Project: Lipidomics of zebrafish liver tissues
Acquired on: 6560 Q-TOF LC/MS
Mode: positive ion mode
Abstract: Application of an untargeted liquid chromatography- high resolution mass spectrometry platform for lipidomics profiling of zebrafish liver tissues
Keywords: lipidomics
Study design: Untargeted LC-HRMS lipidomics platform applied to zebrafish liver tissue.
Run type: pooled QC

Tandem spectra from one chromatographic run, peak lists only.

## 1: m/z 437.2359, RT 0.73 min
|m/z|rel_int|
|-----|-----|
|437.2364|100.0|
|375.2498|14.9|
|101.0688|13.3|
|192.0407|10.5|
|281.1332|8.3|
|298.9527|3.2|
|409.2267|3.0|

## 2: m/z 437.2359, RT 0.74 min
|m/z|rel_int|
|-----|-----|
|437.2360|100.0|
|176.0658|15.7|
|434.6991|13.0|
|271.0935|11.8|
|192.0365|9.3|

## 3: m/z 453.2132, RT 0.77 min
|m/z|rel_int|
|-----|-----|
|453.2117|100.0|
|192.0357|6.5|
|444.3373|6.0|
|89.1149|5.1|
|289.0179|4.7|
|290.0359|4.4|
|370.9251|3.8|
|210.1503|3.6|
|281.1301|2.4|
|206.9978|2.2|
|323.1290|1.6|
|276.7295|1.5|

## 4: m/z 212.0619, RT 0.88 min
|m/z|rel_int|
|-----|-----|
|98.9746|100.0|
|157.0741|15.8|
|94.0630|12.6|
|172.0997|10.4|

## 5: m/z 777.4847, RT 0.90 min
|m/z|rel_int|
|-----|-----|
|717.4587|100.0|
|718.4591|17.3|
|717.3302|10.7|
|485.9131|10.3|
|718.6840|8.0|

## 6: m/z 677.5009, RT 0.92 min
|m/z|rel_int|
|-----|-----|
|580.4076|100.0|
|677.5007|44.9|
|210.1514|30.1|
|227.1694|25.9|
|435.3334|17.3|
|581.4037|11.5|
|661.4987|11.4|
|307.2325|10.6|
|336.2283|9.2|
|337.2107|8.1|
|643.5008|7.6|
|471.3700|7.4|

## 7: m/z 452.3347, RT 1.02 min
|m/z|rel_int|
|-----|-----|
|389.8113|100.0|
|444.3415|67.0|
|416.3117|61.7|
|434.3168|50.4|
|340.2564|44.6|
|242.1920|37.4|
|393.8801|37.4|
|209.1651|29.0|
|210.1518|28.0|
|304.1873|27.1|
|227.1787|27.1|
|226.1909|27.0|
|342.2807|24.8|
|341.2669|22.2|
|335.2426|18.6|
|416.0610|18.4|
|435.3353|17.6|
|340.2180|12.6|

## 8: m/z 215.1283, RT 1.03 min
|m/z|rel_int|
|-----|-----|
|170.1527|100.0|
|198.1476|79.5|
|154.9317|36.6|
|98.9747|14.0|
|152.1396|12.7|
|198.2351|4.1|

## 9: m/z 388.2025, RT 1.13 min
|m/z|rel_int|
|-----|-----|
|98.9752|100.0|
|182.9966|86.2|
|327.1095|13.7|
|267.0887|12.7|
|285.1011|7.1|
|147.1176|6.7|
|105.1071|5.4|

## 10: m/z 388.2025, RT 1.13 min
|m/z|rel_int|
|-----|-----|
|327.1104|100.0|
|182.9966|66.5|
|98.9753|19.3|
|285.0947|16.1|
|161.0650|15.3|
|147.1227|9.7|
|103.1301|6.4|
|381.2054|6.2|
|183.0688|4.9|
|368.0267|4.5|

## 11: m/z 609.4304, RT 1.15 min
|m/z|rel_int|
|-----|-----|
|319.1972|100.0|
|319.6988|24.5|
|320.1902|14.5|
|464.8097|12.8|
|491.2673|11.9|
|464.3005|11.3|
|288.1540|9.3|
|318.9485|8.6|
|289.1472|7.8|
|319.1533|7.8|
|229.1456|6.5|
|251.1281|6.2|
|216.0920|5.7|
|147.1225|5.4|

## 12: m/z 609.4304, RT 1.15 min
|m/z|rel_int|
|-----|-----|
|464.3108|100.0|
|464.8133|47.4|
|319.1937|36.4|
|465.3055|25.5|
|320.1935|15.9|
|291.2353|7.0|
|609.4249|6.7|
|308.2740|5.6|

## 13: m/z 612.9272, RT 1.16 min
|m/z|rel_int|
|-----|-----|
|322.1953|100.0|
|323.1920|37.4|
|322.6932|17.2|
|468.3122|14.7|
|321.6998|13.7|
|291.1494|11.9|
|389.2014|8.8|
|467.8079|8.4|
|355.1639|8.1|
|292.1451|7.8|
|321.6505|7.6|
|103.1327|7.5|
|313.2203|7.0|
|455.1860|6.7|
|251.1223|6.1|
|497.2559|4.7|
|556.8679|4.6|
|354.1571|4.5|

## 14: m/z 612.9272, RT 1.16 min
|m/z|rel_int|
|-----|-----|
|467.3088|100.0|
|322.1928|92.5|
|467.8068|34.7|
|468.3090|34.1|
|468.8115|22.5|
|219.0913|17.7|
|322.6990|16.3|
|612.9277|9.3|
|189.0432|8.7|
|323.6961|6.7|
|147.1207|5.4|
|553.1583|5.4|
|204.9824|5.3|
|468.2001|5.3|
|553.2066|4.5|
|313.2165|4.5|
|468.3612|4.5|
|323.1913|4.0|

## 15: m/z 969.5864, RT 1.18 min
|m/z|rel_int|
|-----|-----|
|291.2352|100.0|
|679.3539|38.4|
|389.1284|25.0|
|85.0274|8.2|
|330.1917|7.3|
|313.2155|6.1|
|680.3543|5.9|
|292.2378|5.7|
|251.1281|5.3|
|704.3975|4.7|
|680.4348|4.7|
|581.4625|4.2|

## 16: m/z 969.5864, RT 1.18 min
|m/z|rel_int|
|-----|-----|
|291.2356|100.0|
|969.5816|24.2|
|679.3525|16.4|
|389.1364|7.8|
|291.9622|7.0|
|963.1375|6.4|
|679.4415|5.3|
|790.9498|4.5|

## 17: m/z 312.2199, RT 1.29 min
|m/z|rel_int|
|-----|-----|
|251.1279|100.0|
|252.0636|19.1|
|216.9451|13.3|
|231.0809|10.6|
|230.0777|6.1|
|125.0603|4.5|

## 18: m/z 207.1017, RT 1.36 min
|m/z|rel_int|
|-----|-----|
|162.0551|100.0|
|94.0664|14.8|
|134.0588|12.9|
|180.0656|10.6|

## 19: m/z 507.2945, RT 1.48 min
|m/z|rel_int|
|-----|-----|
|473.1446|100.0|

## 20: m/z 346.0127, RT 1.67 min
|m/z|rel_int|
|-----|-----|
|303.0154|100.0|
|113.0563|87.7|

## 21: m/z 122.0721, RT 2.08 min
|m/z|rel_int|
|-----|-----|
|80.0565|100.0|
|107.0466|72.7|
|94.9815|56.8|
|95.0426|39.7|

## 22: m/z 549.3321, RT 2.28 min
|m/z|rel_int|
|-----|-----|
|417.3352|100.0|
|99.0443|37.4|
|273.2159|22.8|
|381.3147|22.2|
|399.3240|20.3|
|363.3015|8.6|
|281.2234|8.3|
|258.1507|6.3|

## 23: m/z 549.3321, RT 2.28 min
|m/z|rel_int|
|-----|-----|
|417.3357|100.0|
|137.0954|26.3|
|435.3477|23.3|
|470.3826|17.0|
|363.3298|14.7|
|508.9219|12.5|
|271.2104|5.5|
|479.2762|4.8|

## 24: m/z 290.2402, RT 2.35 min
|m/z|rel_int|
|-----|-----|
|85.0277|100.0|
|169.0854|29.8|
|63.1010|21.8|
|202.1652|5.9|

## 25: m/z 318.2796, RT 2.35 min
|m/z|rel_int|
|-----|-----|
|85.0279|100.0|
|189.0845|19.6|
|147.1185|12.5|
|95.0469|9.9|
|113.0595|6.0|
|258.1160|4.7|

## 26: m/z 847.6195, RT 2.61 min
|m/z|rel_int|
|-----|-----|
|847.6134|100.0|
|435.3007|90.0|
|436.3039|6.6|

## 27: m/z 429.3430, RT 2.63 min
|m/z|rel_int|
|-----|-----|
|359.2881|100.0|
|358.2822|28.1|
|377.2999|14.3|
|245.1517|9.3|
|341.2780|7.2|
|245.2209|5.5|
|323.2677|5.0|

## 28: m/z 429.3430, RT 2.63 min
|m/z|rel_int|
|-----|-----|
|377.2989|100.0|
|359.2886|98.3|
|358.2818|40.3|
|341.2764|5.7|

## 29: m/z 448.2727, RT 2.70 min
|m/z|rel_int|
|-----|-----|
|191.1061|100.0|
|73.0635|67.6|
|209.1186|50.7|
|227.1627|18.6|
|120.0886|14.1|
|192.1089|13.4|
|90.0919|13.0|
|281.1718|12.4|

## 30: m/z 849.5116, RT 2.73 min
|m/z|rel_int|
|-----|-----|
|437.1934|100.0|
|437.3031|41.6|
|599.1216|33.3|
|438.1971|25.2|
|272.8461|16.7|
|69.0690|16.7|
|659.2755|14.8|
|416.2044|14.4|
|435.2192|11.4|
|641.3843|9.4|
|119.0839|9.1|
|503.2984|6.0|
|678.3933|5.8|
|349.1659|4.9|

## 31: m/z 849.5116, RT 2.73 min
|m/z|rel_int|
|-----|-----|
|437.1938|100.0|
|438.1911|19.5|
|657.0739|18.1|
|599.1176|10.9|
|272.9688|8.5|
|402.2692|7.6|
|179.1751|6.3|
|435.2188|6.2|
|605.3900|4.8|
|601.5992|4.6|

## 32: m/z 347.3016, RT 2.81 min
|m/z|rel_int|
|-----|-----|
|85.0274|100.0|
|135.0812|43.7|
|285.2068|19.3|
|256.2660|13.9|
|199.0739|9.1|
|99.0434|9.1|
|221.1179|8.6|
|138.0965|7.3|
|267.2084|5.0|
|301.1856|5.0|

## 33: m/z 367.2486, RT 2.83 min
|m/z|rel_int|
|-----|-----|
|367.2456|100.0|
|350.2715|18.4|
|249.1816|14.6|
|215.1420|12.4|
|336.2172|12.2|
|247.0655|9.0|
|335.2222|8.4|
|133.0653|7.2|
|254.1504|6.2|
|289.1540|6.0|
|60.0561|5.9|

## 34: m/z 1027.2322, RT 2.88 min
|m/z|rel_int|
|-----|-----|
|1027.2261|100.0|
|207.1125|30.8|
|385.1738|13.3|
|889.8190|4.0|
|772.2402|3.0|
|845.2424|3.0|

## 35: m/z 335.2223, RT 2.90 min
|m/z|rel_int|
|-----|-----|
|335.2206|100.0|
|151.0969|24.4|
|203.0719|20.6|
|239.0696|12.7|
|218.1262|12.5|
|219.1678|7.6|
|217.1209|6.0|
|317.2610|5.9|
|169.0847|4.4|
|195.1279|4.3|

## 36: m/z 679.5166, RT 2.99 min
|m/z|rel_int|
|-----|-----|
|679.5082|100.0|
|367.1548|29.3|
|133.0843|14.1|
|363.2138|11.9|
|67.0533|11.4|
|288.1946|10.9|
|559.6925|10.8|
|275.1450|10.3|
|503.1962|9.8|
|358.1642|7.5|
|359.1653|7.4|
|197.0772|6.3|
|549.0200|5.4|
|368.1597|2.8|

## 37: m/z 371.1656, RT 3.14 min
|m/z|rel_int|
|-----|-----|
|371.1641|100.0|
|268.2644|92.3|
|85.0286|17.6|
|289.1536|9.9|
|105.9971|8.1|
|353.2203|4.7|
|133.0857|3.8|

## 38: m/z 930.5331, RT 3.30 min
|m/z|rel_int|
|-----|-----|
|590.3189|100.0|
|531.2444|24.7|
|591.3186|18.0|
|690.5688|14.9|
|407.2515|13.1|
|149.0957|9.8|
|184.0712|6.5|
|86.0947|5.9|
|566.3247|5.0|

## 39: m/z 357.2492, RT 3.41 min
|m/z|rel_int|
|-----|-----|
|357.2527|100.0|
|159.1196|22.4|
|81.0712|21.3|
|199.1118|20.8|
|84.0816|20.7|
|257.1585|14.3|
|207.1189|13.4|
|171.1146|12.5|
|79.0524|11.9|
|165.0684|11.6|
|285.1892|11.0|
|340.2439|10.4|
|247.2429|5.9|
|97.0644|5.4|
|245.0651|5.0|
|167.0845|4.5|
|163.1089|4.2|

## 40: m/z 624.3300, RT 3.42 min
|m/z|rel_int|
|-----|-----|
|542.3218|100.0|
|461.2048|17.5|
|104.1076|10.9|
|483.2509|9.5|
|543.3207|5.0|
|564.3022|4.8|

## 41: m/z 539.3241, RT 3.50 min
|m/z|rel_int|
|-----|-----|
|539.3197|100.0|
|210.1198|11.9|
|135.0416|9.2|
|116.0699|8.4|
|381.1834|7.1|
|73.0457|7.0|
|214.1243|6.9|
|449.2225|4.6|
|395.3564|4.2|
|115.0758|4.0|
|85.1005|3.6|

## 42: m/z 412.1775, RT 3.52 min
|m/z|rel_int|
|-----|-----|
|248.1687|100.0|
|412.1741|33.5|
|104.9905|25.2|
|330.1703|21.7|
|177.0887|13.1|
|186.9916|12.8|
|180.8931|10.9|
|321.1936|6.2|
|370.9392|4.9|
|189.0507|4.7|
|249.1724|4.7|

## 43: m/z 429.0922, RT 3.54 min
|m/z|rel_int|
|-----|-----|
|301.1436|100.0|
|73.0466|92.9|
|345.2363|74.6|
|147.0653|63.3|
|143.0689|46.4|
|341.0134|41.0|
|266.9954|38.6|
|100.1111|32.7|
|296.2951|28.2|

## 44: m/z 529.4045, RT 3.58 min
|m/z|rel_int|
|-----|-----|
|184.0732|100.0|
|529.4009|57.9|
|104.1068|10.4|
|520.2921|4.8|
|471.2482|4.4|
|388.2951|4.2|

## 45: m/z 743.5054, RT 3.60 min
|m/z|rel_int|
|-----|-----|
|518.3204|100.0|
|743.4976|81.9|
|437.1994|23.5|
|540.3059|18.1|
|519.3289|12.6|
|459.2469|10.9|
|89.0577|10.6|
|337.1602|6.1|
|540.7918|4.7|
|684.3411|4.6|
|541.3029|4.5|

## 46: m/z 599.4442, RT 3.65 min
|m/z|rel_int|
|-----|-----|
|518.3210|100.0|
|104.1077|23.4|
|437.2050|16.6|
|89.0584|4.0|
|599.4365|4.0|

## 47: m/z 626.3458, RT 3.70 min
|m/z|rel_int|
|-----|-----|
|544.3373|100.0|
|463.2183|30.8|
|104.1067|25.4|
|545.3391|20.0|
|485.2566|13.7|
|566.3237|11.4|
|626.3364|8.6|
|542.6158|8.4|
|496.3387|6.6|
|464.2152|5.6|
|302.0697|5.0|
|540.3001|4.8|
|357.2990|4.5|
|464.2437|4.3|

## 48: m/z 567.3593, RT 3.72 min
|m/z|rel_int|
|-----|-----|
|567.3546|100.0|
|508.2784|40.4|
|104.1049|26.5|
|184.0759|9.7|
|83.0858|5.5|

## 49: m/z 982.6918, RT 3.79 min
|m/z|rel_int|
|-----|-----|
|496.3399|100.0|
|175.1131|14.2|
|497.3410|13.5|
|743.3844|6.9|

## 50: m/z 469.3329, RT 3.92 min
|m/z|rel_int|
|-----|-----|
|328.2931|100.0|
|62.0609|97.7|
|142.0261|20.5|
|329.2956|20.0|
|184.0659|18.5|
|453.3013|16.8|
|327.2905|15.3|
|408.2622|11.8|
|200.0618|10.2|
|369.1959|8.2|
|452.3002|7.8|
|283.1791|7.1|
|324.3180|7.1|

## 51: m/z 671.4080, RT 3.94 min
|m/z|rel_int|
|-----|-----|
|671.4027|100.0|
|347.1945|75.7|
|613.3437|41.2|
|86.0984|34.2|
|132.9882|14.8|
|490.0559|11.8|
|390.1237|9.1|
|348.2000|8.8|
|489.3492|7.3|
|184.9315|7.1|
|467.2590|6.7|
|431.0797|6.4|
|640.0669|4.6|
|654.4995|3.3|

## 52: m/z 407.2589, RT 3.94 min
|m/z|rel_int|
|-----|-----|
|165.0305|100.0|
|127.0162|59.2|
|109.0049|41.1|
|323.1967|17.3|
|89.0609|10.0|
|112.9968|10.0|
|149.0589|9.6|
|123.0761|9.5|
|335.2761|9.3|
|135.0807|7.9|
|133.0649|7.5|
|234.1926|6.8|
|149.0240|6.6|
|71.0473|5.0|
|347.1906|4.3|

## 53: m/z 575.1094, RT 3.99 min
|m/z|rel_int|
|-----|-----|
|575.1039|100.0|
|426.3282|8.5|
|433.2980|3.9|

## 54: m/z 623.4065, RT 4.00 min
|m/z|rel_int|
|-----|-----|
|623.4013|100.0|
|323.1963|62.8|
|324.1986|9.2|
|298.2348|7.5|
|182.8921|5.4|
|482.3537|4.8|
|271.1121|4.2|
|85.1012|4.0|
|180.1381|3.3|
|135.1176|2.6|

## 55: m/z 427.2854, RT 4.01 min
|m/z|rel_int|
|-----|-----|
|427.2812|100.0|
|344.9862|15.5|
|239.2399|7.8|
|165.0860|5.3|

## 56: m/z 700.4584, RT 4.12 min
|m/z|rel_int|
|-----|-----|
|517.3867|100.0|
|700.4484|70.7|
|373.2102|58.3|
|184.0723|52.9|
|641.3749|47.4|
|518.3892|25.1|
|133.0840|14.9|
|86.0934|12.6|
|647.4927|12.1|
|95.0830|11.9|
|375.2163|10.7|
|373.3659|6.6|
|123.0418|5.6|
|669.3531|5.4|
|374.2196|4.8|

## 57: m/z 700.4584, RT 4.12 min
|m/z|rel_int|
|-----|-----|
|700.4525|100.0|
|373.2098|50.2|
|641.3801|23.7|
|184.0710|12.5|
|374.2147|6.9|
|504.3430|6.4|
|86.0944|5.3|
|355.0683|5.1|
|359.3141|4.2|
|367.1656|2.7|
|359.1439|2.1|

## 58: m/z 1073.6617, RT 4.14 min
|m/z|rel_int|
|-----|-----|
|1073.6562|100.0|
|988.2781|27.2|
|373.2127|26.2|
|1025.5875|18.2|
|187.1066|16.1|
|1064.0601|15.0|
|974.4250|14.2|
|553.1871|12.0|
|955.5369|11.1|
|723.4285|9.9|
|897.5835|9.5|
|907.2197|9.1|
|1055.9076|8.5|
|923.4782|8.5|
|547.9666|7.3|
|621.3942|2.9|

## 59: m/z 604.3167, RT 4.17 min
|m/z|rel_int|
|-----|-----|
|546.3524|100.0|
|487.2763|46.5|
|104.1068|32.2|
|123.0815|31.0|
|525.8956|24.6|
|463.3406|19.0|
|464.3490|13.5|
|526.8983|11.3|
|171.1159|9.0|
|547.3597|8.6|
|374.2080|8.6|
|297.1715|6.6|
|327.1388|6.2|
|463.6529|4.4|
|250.1811|4.1|

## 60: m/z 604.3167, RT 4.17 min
|m/z|rel_int|
|-----|-----|
|604.3126|100.0|
|546.3532|98.5|
|71.0723|36.2|
|81.0325|30.8|
|313.2885|19.3|
|331.2686|14.7|
|547.4012|14.7|
|525.8901|12.4|
|487.2837|12.1|
|104.1067|9.7|
|526.8904|7.1|
|416.2716|6.9|
|473.1759|5.9|

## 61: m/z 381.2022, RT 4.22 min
|m/z|rel_int|
|-----|-----|
|299.1944|100.0|
|89.0587|11.6|
|97.0268|11.1|
|196.1232|6.5|
|300.1972|5.6|
|321.2660|5.5|
|104.9898|4.2|

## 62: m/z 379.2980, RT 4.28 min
|m/z|rel_int|
|-----|-----|
|115.0197|100.0|
|339.2133|81.7|
|89.0591|68.9|
|250.0857|65.1|
|239.1506|60.4|
|177.1269|52.4|
|143.0125|51.6|
|232.0765|47.5|
|305.2462|35.8|
|347.2485|29.7|
|76.0730|29.4|
|255.2088|22.5|

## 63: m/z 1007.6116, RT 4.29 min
|m/z|rel_int|
|-----|-----|
|526.2897|100.0|
|504.3047|14.5|
|1007.6042|11.4|
|505.3044|6.8|
|527.2883|5.2|
|526.3819|4.6|

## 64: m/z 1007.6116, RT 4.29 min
|m/z|rel_int|
|-----|-----|
|1007.6046|100.0|
|526.2878|53.4|
|504.3088|35.7|
|525.3727|11.0|
|887.2144|8.6|
|527.2896|8.3|
|524.3625|7.0|
|526.3642|5.1|

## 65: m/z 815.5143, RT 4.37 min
|m/z|rel_int|
|-----|-----|
|815.5049|100.0|
|682.5877|43.9|
|664.5710|13.9|
|83.0869|12.2|
|184.0740|7.7|
|700.5931|7.6|
|646.5535|6.5|
|187.1490|6.1|
|382.3170|5.7|
|254.1967|5.3|
|663.5743|5.2|
|309.1662|4.3|
|736.4824|4.0|
|681.5764|3.6|
|757.4454|3.5|
|504.2988|3.4|
|699.5980|2.9|
|91.0730|2.6|

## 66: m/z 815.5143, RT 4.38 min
|m/z|rel_int|
|-----|-----|
|815.5081|100.0|
|682.5863|57.3|
|735.6307|25.3|
|700.5911|13.1|
|762.5343|6.4|
|683.5898|5.5|
|720.5917|4.7|
|470.2309|4.5|
|718.6020|4.4|
|221.1345|3.7|
|664.5685|3.5|
|430.3011|3.2|
|184.0756|3.0|
|674.4830|3.0|

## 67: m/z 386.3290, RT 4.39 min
|m/z|rel_int|
|-----|-----|
|386.3260|100.0|
|165.0850|39.1|
|325.3260|32.9|
|225.0725|24.8|
|138.0643|21.4|
|277.2506|15.3|
|207.1737|11.9|
|241.1597|11.8|
|156.9793|8.9|
|207.1396|7.4|
|257.1332|6.8|
|165.1149|4.2|

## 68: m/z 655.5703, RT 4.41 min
|m/z|rel_int|
|-----|-----|
|325.2115|100.0|
|655.5608|41.5|
|119.0840|21.1|
|73.0626|20.7|
|637.5507|14.6|
|253.0826|14.3|
|326.2149|12.6|
|515.7469|12.0|
|179.1447|11.7|
|223.0607|10.3|
|543.4717|8.5|
|401.2604|7.6|
|345.7081|5.1|
|284.2623|4.9|
|173.1311|4.8|

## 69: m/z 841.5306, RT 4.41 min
|m/z|rel_int|
|-----|-----|
|841.5250|100.0|
|728.4933|13.7|
|567.3494|10.9|
|824.5175|7.2|
|428.1071|7.0|
|489.1906|6.5|
|489.3952|5.2|
|581.4611|5.2|
|382.4471|4.9|
|729.7546|4.5|
|184.0737|4.4|
|417.1164|3.9|
|782.4598|3.2|
|567.3916|2.9|
|779.0280|2.8|

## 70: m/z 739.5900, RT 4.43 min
|m/z|rel_int|
|-----|-----|
|739.5847|100.0|
|184.0711|15.1|
|375.2273|14.9|
|183.1377|11.3|
|155.1101|9.1|
|325.2111|8.5|
|494.2642|7.6|
|407.2162|6.6|
|503.2694|6.0|
|117.0932|6.0|
|597.3439|4.4|
|256.2318|4.2|
|80.9459|3.9|
|681.3694|3.1|

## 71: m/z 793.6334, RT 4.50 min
|m/z|rel_int|
|-----|-----|
|221.1749|100.0|
|250.1772|89.3|
|81.0189|50.8|
|266.1714|40.2|
|222.1802|16.3|
|325.1613|13.2|
|206.1513|11.6|
|220.1658|11.2|
|334.3018|10.7|
|133.0846|10.6|
|95.0344|9.9|
|408.3057|9.7|
|362.3004|8.9|
|150.0856|8.6|
|82.0214|7.5|
|249.1749|7.2|
|366.1657|6.9|
|690.3679|6.8|

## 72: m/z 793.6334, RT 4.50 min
|m/z|rel_int|
|-----|-----|
|250.1771|100.0|
|221.1751|80.6|
|408.3104|65.9|
|362.3023|47.3|
|266.1707|44.1|
|222.1830|32.4|
|220.1655|31.1|
|81.0185|22.0|
|178.1205|11.9|
|251.1815|9.3|
|409.3208|8.4|
|294.1689|7.4|
|264.1948|7.3|
|248.1620|6.6|
|334.3091|5.8|
|343.3150|5.3|
|713.5644|4.6|
|676.4912|4.5|

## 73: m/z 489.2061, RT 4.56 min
|m/z|rel_int|
|-----|-----|
|489.2021|100.0|
|453.2184|23.5|
|73.0467|15.9|
|104.9903|12.3|
|415.1972|11.0|
|251.0891|10.9|
|139.1097|10.0|
|121.0623|4.8|
|454.3607|3.7|
|197.1506|2.7|

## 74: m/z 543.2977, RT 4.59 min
|m/z|rel_int|
|-----|-----|
|543.2930|100.0|
|413.3179|15.8|
|149.0772|11.5|
|267.1580|11.0|
|285.1454|8.4|
|461.1077|4.4|
|499.1945|3.5|
